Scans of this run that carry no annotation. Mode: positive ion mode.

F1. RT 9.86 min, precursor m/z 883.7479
MAIN PEAKS (above 10% of base peak) | 571.4680; 573.4813; 597.4829; 599.4994; 851.7062; 868.7305; 881.7285; 883.7396
OTHER PEAKS (below 10%) | 59.0619; 547.4689; 569.4497; 595.4688; 833.6903

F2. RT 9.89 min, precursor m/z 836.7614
MAIN PEAKS (above 10% of base peak) | 519.4380; 521.4546; 545.4541; 547.4695; 573.4838; 575.4977; 601.5158; 797.6597; 818.7188
OTHER PEAKS (below 10%) | 801.6920

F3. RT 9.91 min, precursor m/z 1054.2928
MAIN PEAKS (above 10% of base peak) | 355.0693; 923.7073; 1054.2888
OTHER PEAKS (below 10%) | 221.0834; 239.0935; 281.0499; 295.1014; 299.0609; 359.0276; 369.1201; 415.0344; 429.0877; 503.1060; 577.1235; 597.4848; 918.7495; 1037.2631

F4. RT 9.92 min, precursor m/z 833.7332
MAIN PEAKS (above 10% of base peak) | 823.6712; 830.7164; 833.7277
OTHER PEAKS (below 10%) | 59.0622; 533.4492

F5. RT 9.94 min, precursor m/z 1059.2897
MAIN PEAKS (above 10% of base peak) | 944.7630; 964.8231; 1059.2866
OTHER PEAKS (below 10%) | 356.0682; 357.0648; 599.4974; 623.4960; 647.5001; 823.6686; 876.6950; 927.7347; 938.7938

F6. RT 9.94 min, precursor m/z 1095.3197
MAIN PEAKS (above 10% of base peak) | 944.7616; 1059.2844; 1095.3156
OTHER PEAKS (below 10%) | 59.0624; 964.8201

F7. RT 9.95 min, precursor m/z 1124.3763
MAIN PEAKS (above 10% of base peak) | 944.7618; 1059.2847; 1095.3154; 1124.3666
OTHER PEAKS (below 10%) | 88.1121; 964.8172

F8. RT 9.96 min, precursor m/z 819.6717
MAIN PEAKS (above 10% of base peak) | 519.4394; 520.4426; 521.4549; 522.4579; 523.4686; 524.4745; 545.4545; 546.4579; 547.4694; 548.4734; 573.4864; 574.4897; 575.5020; 576.5046; 601.5169; 602.5204; 754.6861; 780.7020; 802.6962
OTHER PEAKS (below 10%) | 481.4227; 495.4387; 507.4377; 509.4528; 535.4696; 549.4825; 550.4883; 563.5022; 780.5452; 784.6838; 817.0920

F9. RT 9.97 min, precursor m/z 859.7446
MAIN PEAKS (above 10% of base peak) | 559.4709; 561.4842; 599.4968; 849.6898; 856.7333; 859.7428
OTHER PEAKS (below 10%) | 59.0627; 597.4852; 839.7073

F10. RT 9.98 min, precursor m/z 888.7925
MAIN PEAKS (above 10% of base peak) | 575.5016; 577.5175; 849.6898; 856.7299; 862.7383; 871.7325; 885.7583
OTHER PEAKS (below 10%) | 88.1133; 551.5008; 601.5153; 859.7416

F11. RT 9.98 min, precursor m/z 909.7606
MAIN PEAKS (above 10% of base peak) | 575.4980; 577.5159; 871.7350; 885.6704; 885.7564; 888.7608; 902.7211; 902.7971; 909.7538
OTHER PEAKS (below 10%) | 59.0624; 601.5128; 615.4948; 856.7331

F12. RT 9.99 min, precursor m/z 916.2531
MAIN PEAKS (above 10% of base peak) | 88.1128; 355.0677; 371.0996; 577.5145; 871.7278; 885.6674; 885.7573; 888.7638; 902.7205; 902.8009; 909.7570
OTHER PEAKS (below 10%) | 299.0592; 356.0685; 372.0980; 373.0995; 429.0867; 430.0871; 445.1186; 575.4979; 601.5146; 603.5293; 604.5311; 605.5374; 615.4985; 849.6907; 862.7129; 909.6854

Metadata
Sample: run type: pooled QC
Data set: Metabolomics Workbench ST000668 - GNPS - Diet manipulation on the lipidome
